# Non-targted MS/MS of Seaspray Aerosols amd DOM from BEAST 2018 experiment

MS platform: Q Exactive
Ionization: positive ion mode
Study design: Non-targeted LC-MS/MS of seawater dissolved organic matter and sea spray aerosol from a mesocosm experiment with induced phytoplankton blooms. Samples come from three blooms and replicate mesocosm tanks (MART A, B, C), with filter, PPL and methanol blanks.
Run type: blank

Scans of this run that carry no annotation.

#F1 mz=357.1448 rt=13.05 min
{"ms2": {"88.9170": 23, "90.9761": 67, "112.0730": 22, "158.9632": 26, "159.0644": 90, "237.0724": 44, "247.2379": 23, "297.0930": 358, "315.0979": 30, "316.1018": 82, "327.1763": 278, "354.2303": 25, "357.1452": 999}}

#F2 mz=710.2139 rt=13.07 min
{"ms2": {"90.9761": 598, "158.9633": 505, "216.9219": 487, "226.9506": 953, "664.6888": 366, "668.1302": 348, "668.2912": 406, "670.2834": 355, "671.3702": 845, "671.5083": 457, "675.0690": 349, "675.7313": 461, "676.3562": 520, "681.7161": 388, "681.9144": 462, "685.0574": 368, "690.5252": 442, "692.7176": 367, "695.3035": 467, "696.3911": 401, "697.1824": 350, "698.7124": 999, "698.8871": 622, "699.0519": 495, "699.2159": 358, "702.1343": 404, "705.2379": 896, "705.3849": 365}}

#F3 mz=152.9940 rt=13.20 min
{"ms2": {"79.9961": 76, "88.0037": 142, "88.9519": 165, "89.0014": 999, "97.0089": 59, "98.0066": 525, "100.0136": 257, "101.0107": 160, "106.9622": 36, "109.0188": 29, "110.0161": 25, "111.0195": 81, "111.9676": 811, "112.0172": 652, "115.9634": 57, "117.9587": 290, "118.9667": 54, "121.0223": 27, "129.9781": 384, "130.0157": 22, "133.9739": 33, "135.9692": 187, "140.9745": 111, "152.9939": 106}}

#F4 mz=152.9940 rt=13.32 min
{"ms2": {"79.9961": 71, "88.0038": 134, "88.0226": 46, "88.9518": 229, "89.0014": 999, "97.0089": 80, "98.0066": 586, "100.0137": 222, "101.0106": 141, "102.0209": 23, "106.9621": 44, "109.0186": 52, "110.0156": 27, "111.0197": 76, "111.9676": 998, "112.0172": 564, "115.9633": 57, "117.9587": 259, "118.9667": 51, "121.0221": 22, "129.9781": 530, "130.0159": 41, "133.9738": 26, "135.9692": 152, "140.9745": 114, "152.9938": 118}}
